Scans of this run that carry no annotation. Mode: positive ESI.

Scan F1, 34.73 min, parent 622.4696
# dominant [> 50 %]
173.0435
# major [20–50 %]
135.0370
# minor [5–20 %]
501.4026

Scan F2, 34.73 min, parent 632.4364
# dominant [> 50 %]
469.3505 632.4401
# major [20–50 %]
185.0792 213.1153 441.3068
# minor [5–20 %]
111.0413 157.0830 157.0963 213.1025 313.2759 359.1814 469.3191 597.3781

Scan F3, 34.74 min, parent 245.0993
# dominant [> 50 %]
181.0939
# major [20–50 %]
70.0671
# minor [5–20 %]
55.0582

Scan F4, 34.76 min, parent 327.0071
# dominant [> 50 %]
98.9844
# major [20–50 %]
80.9713 152.0640 153.0611 174.9937 215.0231
# minor [5–20 %]
51.0263 77.0406 137.0202 151.0506 228.1078 233.0257 251.0450
# trace [≤ 5 %]
77.0457

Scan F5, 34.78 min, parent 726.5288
# dominant [> 50 %]
681.4683 726.5272
# major [20–50 %]
119.0849
# minor [5–20 %]
413.3195 453.3413
# trace [≤ 5 %]
107.0820 129.0583 498.3048 545.3660 547.3974 547.4244 566.5115

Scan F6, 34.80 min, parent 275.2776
# dominant [> 50 %]
275.2790
# major [20–50 %]
202.0459
# minor [5–20 %]
172.0432 201.0499
# trace [≤ 5 %]
71.0666 71.0904 77.0405 88.0795 102.0923 129.0679 257.0981

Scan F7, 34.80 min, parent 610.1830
# dominant [> 50 %]
355.0690 610.1780
# major [20–50 %]
221.0843 267.0001 281.0515
# minor [5–20 %]
73.0490 147.0661 265.0220 326.9561 400.9835 415.0303
# trace [≤ 5 %]
384.9562 415.0522 489.0664

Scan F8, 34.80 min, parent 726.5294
# dominant [> 50 %]
681.4680 726.5319
# major [20–50 %]
119.0852
# minor [5–20 %]
413.3199 453.3532 547.4035
# trace [≤ 5 %]
111.0443 129.0547 133.0635 135.0921 561.3937 681.5348

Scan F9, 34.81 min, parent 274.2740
# dominant [> 50 %]
274.2739
# major [20–50 %]
201.0464
# minor [5–20 %]
88.0784 173.0502 256.2628
# trace [≤ 5 %]
57.0739 70.0682 77.0421 102.0930 106.0845 128.0669 147.0371 171.0410 183.0291

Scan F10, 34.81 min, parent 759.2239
# dominant [> 50 %]
281.0479 416.0320 430.0901 504.0974
# major [20–50 %]
147.0659 221.0902 282.0498 342.0041 342.0269 355.0773 429.0866 504.1238
# minor [5–20 %]
281.0734 326.9742

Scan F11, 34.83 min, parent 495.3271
# dominant [> 50 %]
495.3217
# major [20–50 %]
283.2552 284.2707
# minor [5–20 %]
323.1726 323.1942 478.3855

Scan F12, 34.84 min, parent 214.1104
# dominant [> 50 %]
197.0848 198.0983
# major [20–50 %]
151.0427 170.0829
# minor [5–20 %]
142.0615 156.0695 169.0758 178.0703
# trace [≤ 5 %]
79.0489

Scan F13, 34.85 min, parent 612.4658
# dominant [> 50 %]
357.0661
# major [20–50 %]
147.0658 221.0852 267.0005 268.9963 283.0562 355.0794 356.0666 402.9899
# minor [5–20 %]
252.9666 267.9980 281.0579 282.0607 355.0700

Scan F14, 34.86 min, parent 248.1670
# dominant [> 50 %]
230.1392
# major [20–50 %]
98.0963 124.0830 170.1151
# minor [5–20 %]
111.1074 125.0867 144.0711 212.1281
# trace [≤ 5 %]
115.0564

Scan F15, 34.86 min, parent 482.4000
# dominant [> 50 %]
482.3990
# minor [5–20 %]
138.0905 212.1580 283.1676
# trace [≤ 5 %]
69.0745 151.1216 175.1427

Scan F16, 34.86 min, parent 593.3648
# dominant [> 50 %]
593.3586
# major [20–50 %]
310.3058
# minor [5–20 %]
309.3281 327.3347 463.3020
# trace [≤ 5 %]
310.3188

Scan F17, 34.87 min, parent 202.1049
# dominant [> 50 %]
184.0942
# major [20–50 %]
142.0860
# minor [5–20 %]
65.0432
# trace [≤ 5 %]
70.0684

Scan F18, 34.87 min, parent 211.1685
# dominant [> 50 %]
184.0808 194.0786
# major [20–50 %]
140.0495
# minor [5–20 %]
81.0680 115.0512 194.0542

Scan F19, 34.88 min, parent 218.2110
# dominant [> 50 %]
200.1274
# major [20–50 %]
84.0828
# minor [5–20 %]
70.0689 128.1087 152.1058 156.0987 156.1072 182.1172
# trace [≤ 5 %]
55.0582 81.0388 112.0750 113.0603 134.0934 135.9234

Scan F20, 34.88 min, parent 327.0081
# dominant [> 50 %]
98.9850 152.0640 215.0191
# major [20–50 %]
80.9728 168.0568
# minor [5–20 %]
137.0230 169.0722 174.9972 229.0883 233.0268 251.0461
# trace [≤ 5 %]
77.0374 80.9489 151.0541

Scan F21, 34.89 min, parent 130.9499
# dominant [> 50 %]
77.0390 84.0460 103.0536
# major [20–50 %]
51.0278 56.0478 57.9461 78.0461 84.0862
# minor [5–20 %]
50.0176 52.0320 55.0572 63.9300 102.0430 128.0478

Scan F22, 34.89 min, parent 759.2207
# dominant [> 50 %]
282.0562 504.1017 759.2172
# major [20–50 %]
147.0634 281.0404 326.9680 341.0172 342.0197 429.0805 503.1047
# minor [5–20 %]
207.0371 281.0626 327.9649 430.0765

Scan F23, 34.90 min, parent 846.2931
# dominant [> 50 %]
221.0792
# major [20–50 %]
207.0354 281.0511
# minor [5–20 %]
295.1025
# trace [≤ 5 %]
147.0619

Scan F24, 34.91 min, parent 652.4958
# dominant [> 50 %]
309.2724
# major [20–50 %]
652.4868
# trace [≤ 5 %]
89.0604

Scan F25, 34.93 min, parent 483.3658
# dominant [> 50 %]
69.0478 425.3610 483.3604

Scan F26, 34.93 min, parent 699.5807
# dominant [> 50 %]
552.5095 682.4680
# minor [5–20 %]
119.0861

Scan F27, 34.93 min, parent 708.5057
# dominant [> 50 %]
551.3080 607.3978 663.4473
# major [20–50 %]
495.2682 663.4786 708.5118
# minor [5–20 %]
327.0835 495.2787 551.3441 607.3575
# trace [≤ 5 %]
495.2457

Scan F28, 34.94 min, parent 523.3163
# dominant [> 50 %]
523.3212 523.3569
# major [20–50 %]
523.5890
# minor [5–20 %]
523.4827 523.5611
# trace [≤ 5 %]
523.3981

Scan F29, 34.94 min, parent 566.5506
# dominant [> 50 %]
566.5526
# minor [5–20 %]
284.2993 309.2640 309.2896 309.3059
# trace [≤ 5 %]
184.8867

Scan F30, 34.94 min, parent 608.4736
# dominant [> 50 %]
237.1098 293.1744 309.2766
# major [20–50 %]
209.1152 563.4529
# minor [5–20 %]
80.9518 153.0544 507.4046 507.4236 563.4679
# trace [≤ 5 %]
174.0081

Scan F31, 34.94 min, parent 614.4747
# dominant [> 50 %]
281.0379 359.0766 415.2635
# major [20–50 %]
223.0893 357.0653 358.0719 614.4705

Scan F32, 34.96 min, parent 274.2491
# dominant [> 50 %]
201.0474
# major [20–50 %]
256.2663
# minor [5–20 %]
57.0739 70.0671 77.0404 88.0775 106.0877 171.0366 173.0516 183.0356 274.2490
# trace [≤ 5 %]
102.0957 128.0645 154.0827

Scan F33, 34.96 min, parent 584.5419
# dominant [> 50 %]
584.5405
# major [20–50 %]
311.2897
# minor [5–20 %]
89.0597 177.1093 300.2639 328.2948 567.4518
# trace [≤ 5 %]
146.1025

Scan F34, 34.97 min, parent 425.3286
# dominant [> 50 %]
281.1338 365.1880
# minor [5–20 %]
80.9505 365.2012

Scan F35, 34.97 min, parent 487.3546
# dominant [> 50 %]
350.3495
# major [20–50 %]
72.0772

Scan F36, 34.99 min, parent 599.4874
# dominant [> 50 %]
599.4874
# major [20–50 %]
582.4745
# minor [5–20 %]
133.0942 582.4438

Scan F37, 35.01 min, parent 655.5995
# dominant [> 50 %]
399.3547 655.5911
# minor [5–20 %]
100.0782 356.3153 594.5652 637.5988

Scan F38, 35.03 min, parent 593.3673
# dominant [> 50 %]
593.3706
# minor [5–20 %]
310.3131 327.3411 463.3168
# trace [≤ 5 %]
309.3260 309.3373 319.1079 337.1092 355.0729

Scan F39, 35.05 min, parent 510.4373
# dominant [> 50 %]
493.4123
# major [20–50 %]
177.1122
# minor [5–20 %]
133.0864
# trace [≤ 5 %]
57.0755

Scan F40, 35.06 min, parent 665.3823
# dominant [> 50 %]
665.3829
# minor [5–20 %]
463.3096 497.2575
# trace [≤ 5 %]
216.0941

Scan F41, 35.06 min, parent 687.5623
# dominant [> 50 %]
281.0497 341.0020 342.0205 357.0604 429.1121 430.1094 431.0911 432.0944 687.5616
# major [20–50 %]
73.0534 286.2478 432.0808 523.4366 524.4639

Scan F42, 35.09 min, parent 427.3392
# dominant [> 50 %]
427.3418
# trace [≤ 5 %]
301.1353

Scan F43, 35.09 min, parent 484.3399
# dominant [> 50 %]
228.2281 256.2560 271.1369
# major [20–50 %]
327.1895

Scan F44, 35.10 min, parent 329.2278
# dominant [> 50 %]
98.9865
# minor [5–20 %]
80.9727 80.9854
# trace [≤ 5 %]
176.9881

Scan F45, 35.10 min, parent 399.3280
# dominant [> 50 %]
175.0162
# minor [5–20 %]
77.0416 353.3132 399.3311
# trace [≤ 5 %]
109.1038

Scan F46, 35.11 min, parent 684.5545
# dominant [> 50 %]
341.0138 429.0884
# major [20–50 %]
207.0280 221.0821 355.0750
# minor [5–20 %]
147.0652 149.0460 266.9953 281.0534 295.0948 324.9875 400.9688 551.5028
# trace [≤ 5 %]
297.2927

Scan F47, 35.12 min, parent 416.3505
# dominant [> 50 %]
119.0855 133.0641 175.0135 304.2314 416.3494
# major [20–50 %]
147.0767 287.1943 360.2863
# minor [5–20 %]
107.0456 120.0855 120.0963 210.1815 219.1789
# trace [≤ 5 %]
57.0718

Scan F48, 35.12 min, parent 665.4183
# dominant [> 50 %]
665.4231
# minor [5–20 %]
491.3398

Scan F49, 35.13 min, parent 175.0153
# dominant [> 50 %]
77.0402 92.9032
# major [20–50 %]
51.0252
# minor [5–20 %]
50.0197 57.9387 71.0600 78.0181
# trace [≤ 5 %]
98.9638

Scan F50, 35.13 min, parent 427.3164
# dominant [> 50 %]
185.1151

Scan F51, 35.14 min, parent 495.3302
# dominant [> 50 %]
251.1208 294.1608 351.2137 437.1952
# major [20–50 %]
124.0487 169.0528 251.1369
# minor [5–20 %]
193.1262

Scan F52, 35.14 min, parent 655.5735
# dominant [> 50 %]
399.3535 637.5852 655.5825
# minor [5–20 %]
100.0784 282.2778
# trace [≤ 5 %]
100.0710

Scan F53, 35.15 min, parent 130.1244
# dominant [> 50 %]
77.0393 103.0533
# major [20–50 %]
51.0266 84.0430
# minor [5–20 %]
50.0168 56.0515 57.9368 102.0475 128.0456
# trace [≤ 5 %]
60.9326 75.0262 84.0772

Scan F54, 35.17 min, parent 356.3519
# dominant [> 50 %]
73.0287 230.2560

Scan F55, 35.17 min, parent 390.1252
# dominant [> 50 %]
269.0011 357.0619
# major [20–50 %]
73.0495 250.9912 267.0073 357.0796
# minor [5–20 %]
252.9566 252.9796 283.0634 373.1027
# trace [≤ 5 %]
75.0500 250.9712

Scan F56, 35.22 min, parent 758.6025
# dominant [> 50 %]
281.0509 341.0248
# major [20–50 %]
221.0830 415.0386 503.1113
# minor [5–20 %]
267.0087 326.9814 429.0889 504.1118

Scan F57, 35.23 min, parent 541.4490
# dominant [> 50 %]
283.2595 284.2979 285.2950 312.3030
# major [20–50 %]
256.2723 283.2819 284.2566 311.2923 312.2830
# minor [5–20 %]
257.2608 284.2835
# trace [≤ 5 %]
256.2482 257.2771

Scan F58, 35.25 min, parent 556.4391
# dominant [> 50 %]
311.2968
# minor [5–20 %]
283.2536 283.2706 371.2169 538.5156
# trace [≤ 5 %]
371.2333

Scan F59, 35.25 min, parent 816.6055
# dominant [> 50 %]
283.2630
# trace [≤ 5 %]
103.0742

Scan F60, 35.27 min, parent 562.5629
# dominant [> 50 %]
281.2955 562.5615
# major [20–50 %]
282.2849
# minor [5–20 %]
544.4908
# trace [≤ 5 %]
184.8896

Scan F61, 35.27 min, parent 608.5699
# dominant [> 50 %]
258.8207 283.2425 283.2662 309.2859 563.4795
# major [20–50 %]
80.9436 209.1098
# minor [5–20 %]
80.9518 254.8289 293.1657

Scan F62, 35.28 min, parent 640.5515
# dominant [> 50 %]
256.2610
# major [20–50 %]
198.8596

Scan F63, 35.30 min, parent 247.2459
# dominant [> 50 %]
124.0874
# minor [5–20 %]
83.0641 107.0621 148.0847 201.0718 247.2443
# trace [≤ 5 %]
59.0654 66.0376 70.0682 107.0929 165.1098 202.0335 203.2208 206.1433

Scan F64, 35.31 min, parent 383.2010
# dominant [> 50 %]
327.1435
# minor [5–20 %]
95.0897

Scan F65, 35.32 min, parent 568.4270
# dominant [> 50 %]
88.0769 284.2815 284.2935 311.2968
# major [20–50 %]
283.2604 311.2798

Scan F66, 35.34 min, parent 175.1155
# dominant [> 50 %]
92.9052
# major [20–50 %]
57.9370 133.9334
# minor [5–20 %]
98.9778
# trace [≤ 5 %]
57.0467

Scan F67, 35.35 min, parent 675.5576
# dominant [> 50 %]
640.4421 640.4743
# major [20–50 %]
384.1965 401.2274
# minor [5–20 %]
383.2110

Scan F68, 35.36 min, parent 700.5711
# dominant [> 50 %]
137.0712 700.5734
# major [20–50 %]
537.4861 586.4822

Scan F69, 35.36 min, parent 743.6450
# dominant [> 50 %]
441.3407 442.3366 708.5878 708.6110
# major [20–50 %]
608.5836 708.5622 726.6030
# minor [5–20 %]
157.0557 157.0725 341.2953 342.3135 430.6923 608.5585
# trace [≤ 5 %]
158.0770

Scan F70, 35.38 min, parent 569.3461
# dominant [> 50 %]
313.3232 479.2953
# major [20–50 %]
283.2582 407.2989
# minor [5–20 %]
285.3057

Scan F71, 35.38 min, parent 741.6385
# dominant [> 50 %]
440.3372 706.6105
# major [20–50 %]
440.3625
# minor [5–20 %]
156.0689 341.2957 384.3285 607.5668
# trace [≤ 5 %]
151.1443 607.5390 706.5571 741.6328

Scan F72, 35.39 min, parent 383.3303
# dominant [> 50 %]
383.3282
# minor [5–20 %]
80.9519 91.0556 171.1144 229.1919
# trace [≤ 5 %]
81.0681

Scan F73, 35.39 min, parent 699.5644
# dominant [> 50 %]
699.5687
# minor [5–20 %]
585.4729
# trace [≤ 5 %]
137.0727

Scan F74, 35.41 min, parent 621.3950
# dominant [> 50 %]
621.3954
# minor [5–20 %]
463.2866 491.3353
# trace [≤ 5 %]
441.2990 447.2885 463.3096 475.3124 475.3544

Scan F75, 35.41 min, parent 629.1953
# dominant [> 50 %]
267.9952 281.0464 355.0592 356.0671 372.1009
# major [20–50 %]
207.0332 208.0294 224.0599 282.0518 341.0108 355.0722 371.1062 429.0960 430.0985

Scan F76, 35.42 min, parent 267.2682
# dominant [> 50 %]
98.9818
# major [20–50 %]
80.9479 105.0346
# minor [5–20 %]
77.0392

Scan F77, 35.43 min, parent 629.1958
# dominant [> 50 %]
356.0664 371.0970
# major [20–50 %]
73.0499 223.0701 267.0073 268.0060 281.0522 282.0515 341.0095 355.0695 356.0826 371.1207 372.1071
# minor [5–20 %]
267.1523

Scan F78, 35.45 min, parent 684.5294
# dominant [> 50 %]
341.0166 429.0926
# major [20–50 %]
207.0342 221.0869 266.9989 281.0529 283.2628 355.0580 355.0699 489.0436 684.5384
# minor [5–20 %]
324.9805 400.9919 429.1161

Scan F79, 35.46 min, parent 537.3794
# dominant [> 50 %]
281.0500 282.0524
# major [20–50 %]
147.0650 327.9597 342.0100 416.0406 504.1439 520.1266
# minor [5–20 %]
221.0839 248.9884 341.0164 415.0390 416.0632 504.1094

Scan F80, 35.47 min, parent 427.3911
# dominant [> 50 %]
427.3898
# major [20–50 %]
95.0823 107.0847 135.1135 161.1356 315.1110 327.3017 409.3845
# minor [5–20 %]
149.1295 159.1131 163.1528 185.1228 217.1997 336.3312

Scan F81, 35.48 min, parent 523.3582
# dominant [> 50 %]
351.2059 351.2227 367.2064
# major [20–50 %]
193.1194
# minor [5–20 %]
250.9934 322.2203

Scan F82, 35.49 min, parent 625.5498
# dominant [> 50 %]
351.3022 625.5458
# major [20–50 %]
607.5692
# minor [5–20 %]
115.0884 341.3708 387.3245 607.5309
# trace [≤ 5 %]
70.0690 196.8603

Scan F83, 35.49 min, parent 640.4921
# dominant [> 50 %]
283.2616
# minor [5–20 %]
211.0884 282.2659
# trace [≤ 5 %]
282.2730

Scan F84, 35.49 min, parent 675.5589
# dominant [> 50 %]
383.2110 523.4607 640.4249

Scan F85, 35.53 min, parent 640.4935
# dominant [> 50 %]
283.2590 640.4940
# major [20–50 %]
622.5760
# minor [5–20 %]
256.2585 282.2651 311.3138

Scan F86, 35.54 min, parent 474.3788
# dominant [> 50 %]
101.0615
# major [20–50 %]
81.0757

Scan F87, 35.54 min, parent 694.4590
# dominant [> 50 %]
694.4637
# minor [5–20 %]
494.5065
# trace [≤ 5 %]
311.3111

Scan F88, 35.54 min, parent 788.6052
# dominant [> 50 %]
788.6016
# minor [5–20 %]
771.5998
# trace [≤ 5 %]
133.0805 175.0943 185.0817 672.5392 771.5834

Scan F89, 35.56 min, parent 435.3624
# dominant [> 50 %]
389.3537 435.3649

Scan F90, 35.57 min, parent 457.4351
# dominant [> 50 %]
366.3712
# major [20–50 %]
331.3291
# trace [≤ 5 %]
349.3400

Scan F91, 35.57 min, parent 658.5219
# dominant [> 50 %]
497.3836
# major [20–50 %]
497.3508 497.3744 658.5212
# minor [5–20 %]
133.0821 459.2606 497.4090
# trace [≤ 5 %]
57.0718

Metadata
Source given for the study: vinegar
Acquired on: Agilent 5977B,  TripleTOF5600
Material: commercial vinegar
Data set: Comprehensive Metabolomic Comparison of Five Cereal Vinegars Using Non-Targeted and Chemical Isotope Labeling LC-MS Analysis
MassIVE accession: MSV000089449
